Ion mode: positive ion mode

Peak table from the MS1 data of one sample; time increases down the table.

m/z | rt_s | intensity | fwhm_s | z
487.372 | 1028 | 2.6e1 | 7 | -
659.631 | 1028 | 2.6e1 | 4 | -
149.023 | 1028 | 1.4e1 | 5 | -
478.441 | 1029 | 1.0e1 | 3 | -
766.724 | 1029 | 8.1e0 | 4 | -
652.678 | 1029 | 4.1e1 | 8 | -
182.193 | 1029 | 3.5e1 | 4 | -
574.526 | 1029 | 3.3e1 | 13 | -
716.697 | 1029 | 3.0e1 | 9 | -
684.202 | 1029 | 3.0e1 | 9 | -
158.971 | 1029 | 2.3e1 | 4 | -
541.563 | 1029 | 1.7e1 | 8 | -
112.116 | 1029 | 7.1e0 | 2 | -
525.520 | 1030 | 2.2e1 | 5 | -
691.679 | 1030 | 2.2e1 | 3 | -
215.138 | 1030 | 2.1e1 | 3 | -
229.147 | 1030 | 1.8e1 | 7 | -
585.508 | 1030 | 1.4e1 | 3 | -
486.508 | 1030 | 9.8e0 | 9 | -
576.549 | 1030 | 4.7e1 | 10 | -
575.530 | 1030 | 4.3e1 | 14 | -
524.524 | 1030 | 4.2e1 | 4 | -
548.528 | 1030 | 3.4e1 | 5 | -
549.525 | 1030 | 3.2e1 | 5 | -
685.218 | 1030 | 3.0e1 | 4 | -
714.690 | 1030 | 2.2e1 | 7 | -
575.427 | 1030 | 1.9e1 | 6 | -
595.595 | 1031 | 4.5e1 | 3 | -
553.548 | 1031 | 3.9e1 | 7 | -
419.321 | 1031 | 3.6e1 | 9 | -
581.578 | 1031 | 3.4e1 | 3 | -
441.312 | 1031 | 3.2e1 | 7 | -
226.959 | 1031 | 2.9e1 | 6 | -
653.655 | 1031 | 2.8e1 | 5 | -
102.093 | 1031 | 2.0e1 | 11 | -
421.336 | 1031 | 1.8e1 | 4 | -
513.521 | 1031 | 1.2e1 | 5 | -
660.634 | 1031 | 4.4e1 | 4 | -
605.580 | 1031 | 3.7e1 | 6 | -
656.605 | 1031 | 3.3e1 | 6 | -
698.221 | 1031 | 2.4e1 | 6 | -
393.317 | 1031 | 1.4e1 | 6 | -
738.667 | 1031 | 1.4e1 | 5 | -
105.958 | 1031 | 1.2e1 | 8 | -
621.605 | 1032 | 3.2e1 | 5 | -
607.606 | 1032 | 3.1e1 | 5 | -
544.473 | 1032 | 1.9e1 | 8 | -
503.413 | 1032 | 1.1e1 | 6 | -
704.707 | 1033 | 3.0e1 | 4 | 1
265.974 | 1033 | 2.8e1 | 7 | -
687.649 | 1033 | 1.8e1 | 5 | -
669.638 | 1033 | 1.7e1 | 4 | -
562.529 | 1033 | 4.3e1 | 10 | -
413.269 | 1033 | 3.9e1 | 3 | -
570.468 | 1033 | 3.3e1 | 4 | -
692.674 | 1033 | 3.3e1 | 4 | -
561.526 | 1033 | 3.1e1 | 7 | -
694.698 | 1033 | 2.9e1 | 6 | -
572.509 | 1033 | 2.7e1 | 9 | -
546.514 | 1033 | 2.5e1 | 4 | -
523.498 | 1033 | 2.4e1 | 6 | -
484.492 | 1033 | 1.6e1 | 6 | -
667.564 | 1033 | 1.2e1 | 3 | -
273.171 | 1034 | 4.3e1 | 7 | -
579.566 | 1034 | 4.0e1 | 14 | -
640.646 | 1034 | 3.5e1 | 6 | -
642.599 | 1034 | 3.4e1 | 6 | -
522.505 | 1034 | 3.3e1 | 15 | -
554.568 | 1034 | 4.7e1 | 6 | -
588.551 | 1034 | 4.1e1 | 9 | -
688.677 | 1034 | 4.0e1 | 4 | -
524.515 | 1034 | 3.5e1 | 4 | -
628.576 | 1034 | 3.1e1 | 5 | -
701.666 | 1034 | 1.8e1 | 4 | -
173.086 | 1034 | 8.1e0 | 5 | -
574.538 | 1035 | 4.7e1 | 8 | -
562.538 | 1035 | 4.4e1 | 11 | -
623.627 | 1035 | 4.1e1 | 13 | -
443.338 | 1035 | 3.3e1 | 14 | -
584.614 | 1035 | 3.1e1 | 6 | -
647.631 | 1035 | 3.0e1 | 5 | -
542.559 | 1035 | 2.4e1 | 6 | -
678.685 | 1035 | 3.7e1 | 10 | -
617.571 | 1035 | 3.3e1 | 6 | -
539.529 | 1035 | 2.4e1 | 4 | -
496.488 | 1035 | 2.2e1 | 5 | -
509.486 | 1035 | 1.8e1 | 5 | -
149.029 | 1035 | 1.1e1 | 6 | -
490.439 | 1035 | 1.0e1 | 4 | -
568.588 | 1036 | 4.5e1 | 3 | -
644.606 | 1036 | 4.2e1 | 8 | -
600.552 | 1036 | 3.6e1 | 5 | -
487.363 | 1036 | 3.5e1 | 6 | -
555.584 | 1036 | 1.9e1 | 9 | -
689.670 | 1036 | 1.7e1 | 3 | -
413.276 | 1036 | 3.6e1 | 4 | -
706.685 | 1036 | 3.3e1 | 5 | -
586.543 | 1036 | 3.1e1 | 3 | -
630.599 | 1037 | 3.9e1 | 18 | -
577.544 | 1037 | 3.4e1 | 4 | -
103.960 | 1037 | 3.0e1 | 15 | -
400.332 | 1037 | 1.7e1 | 5 | -
399.311 | 1037 | 4.6e1 | 4 | -
609.604 | 1037 | 3.6e1 | 5 | -
670.630 | 1037 | 2.4e1 | 6 | -
421.336 | 1037 | 1.8e1 | 4 | -
250.184 | 1037 | 1.3e1 | 4 | -
591.566 | 1038 | 4.1e1 | 8 | -
690.675 | 1038 | 3.9e1 | 8 | -
614.567 | 1038 | 3.4e1 | 3 | -
555.572 | 1038 | 2.2e1 | 9 | -
124.091 | 1038 | 1.0e1 | 5 | -
362.930 | 1038 | 8.1e0 | 5 | -
443.344 | 1038 | 4.3e1 | 4 | -
551.533 | 1038 | 3.6e1 | 6 | -
621.625 | 1038 | 3.5e1 | 4 | -
633.617 | 1038 | 2.5e1 | 3 | -
794.747 | 1038 | 5.1e0 | 4 | -
689.683 | 1039 | 2.2e1 | 3 | -
599.550 | 1039 | 2.1e1 | 3 | -
535.513 | 1039 | 2.1e1 | 3 | -
419.316 | 1039 | 2.0e1 | 5 | -
545.497 | 1039 | 1.7e1 | 3 | -
568.572 | 1039 | 4.7e1 | 4 | -
605.579 | 1039 | 4.2e1 | 6 | -
587.528 | 1039 | 2.8e1 | 7 | -
725.685 | 1039 | 1.4e1 | 4 | -
519.479 | 1039 | 1.4e1 | 5 | -
326.879 | 1039 | 1.3e1 | 6 | -
665.661 | 1040 | 3.1e1 | 3 | -
675.651 | 1040 | 3.0e1 | 4 | -
659.629 | 1040 | 2.8e1 | 6 | -
698.654 | 1040 | 2.6e1 | 12 | -
509.483 | 1040 | 1.8e1 | 4 | -
494.478 | 1040 | 1.7e1 | 4 | -
430.924 | 1040 | 1.6e1 | 5 | -
484.475 | 1040 | 1.3e1 | 4 | -
729.718 | 1040 | 1.2e1 | 6 | -
628.581 | 1040 | 3.8e1 | 10 | -
536.522 | 1040 | 3.7e1 | 11 | -
182.193 | 1040 | 3.7e1 | 7 | -
577.546 | 1040 | 3.1e1 | 3 | -
546.509 | 1040 | 2.5e1 | 7 | -
129.992 | 1040 | 2.1e1 | 20 | -
719.709 | 1040 | 2.1e1 | 5 | -
102.093 | 1040 | 1.9e1 | 4 | -
576.552 | 1041 | 4.7e1 | 6 | -
567.570 | 1041 | 2.8e1 | 5 | -
621.453 | 1041 | 2.0e1 | 4 | -
504.449 | 1041 | 1.4e1 | 7 | -
744.759 | 1041 | 1.1e1 | 4 | -
695.773 | 1041 | 1.0e1 | 4 | -
549.512 | 1041 | 3.0e1 | 3 | -
661.653 | 1041 | 2.4e1 | 11 | -
171.151 | 1041 | 1.2e1 | 3 | -
676.679 | 1042 | 4.2e1 | 5 | -
273.173 | 1042 | 4.1e1 | 6 | -
658.625 | 1042 | 3.7e1 | 5 | -
609.614 | 1042 | 3.4e1 | 6 | -
573.514 | 1042 | 2.4e1 | 10 | -
548.520 | 1042 | 3.9e1 | 9 | -
644.621 | 1042 | 3.9e1 | 7 | -
603.558 | 1042 | 3.7e1 | 8 | -
688.657 | 1042 | 3.6e1 | 9 | -
617.580 | 1042 | 3.2e1 | 5 | -
103.960 | 1042 | 2.1e1 | 12 | -
413.282 | 1043 | 3.1e1 | 16 | -
645.620 | 1043 | 3.0e1 | 4 | -
558.497 | 1043 | 2.3e1 | 4 | -
554.569 | 1043 | 4.5e1 | 16 | -
649.645 | 1043 | 3.7e1 | 9 | -
678.701 | 1043 | 3.6e1 | 4 | -
601.541 | 1043 | 3.3e1 | 6 | -
667.691 | 1043 | 2.6e1 | 6 | -
527.434 | 1043 | 1.3e1 | 5 | -
234.973 | 1043 | 7.4e0 | 5 | -
408.373 | 1043 | 6.6e0 | 4 | -
602.563 | 1044 | 4.3e1 | 15 | -
526.537 | 1044 | 4.0e1 | 4 | -
630.598 | 1044 | 3.9e1 | 4 | -
586.536 | 1044 | 2.8e1 | 9 | -
572.520 | 1044 | 2.8e1 | 6 | -
672.640 | 1044 | 2.6e1 | 3 | -
629.578 | 1044 | 2.3e1 | 6 | -
521.494 | 1044 | 2.0e1 | 5 | -
718.744 | 1044 | 1.7e1 | 6 | -
612.643 | 1044 | 1.6e1 | 4 | -
540.559 | 1044 | 4.4e1 | 9 | -
522.496 | 1044 | 3.8e1 | 4 | -
226.961 | 1044 | 2.9e1 | 10 | -
691.685 | 1044 | 2.9e1 | 8 | -
574.546 | 1044 | 2.6e1 | 6 | -
537.507 | 1044 | 2.6e1 | 5 | -
391.298 | 1044 | 2.1e1 | 6 | -
105.963 | 1044 | 1.1e1 | 4 | -
149.032 | 1044 | 1.0e1 | 5 | -
642.598 | 1045 | 2.6e1 | 5 | -
612.541 | 1045 | 2.3e1 | 5 | -
511.504 | 1045 | 2.0e1 | 2 | -
671.618 | 1045 | 1.6e1 | 4 | -
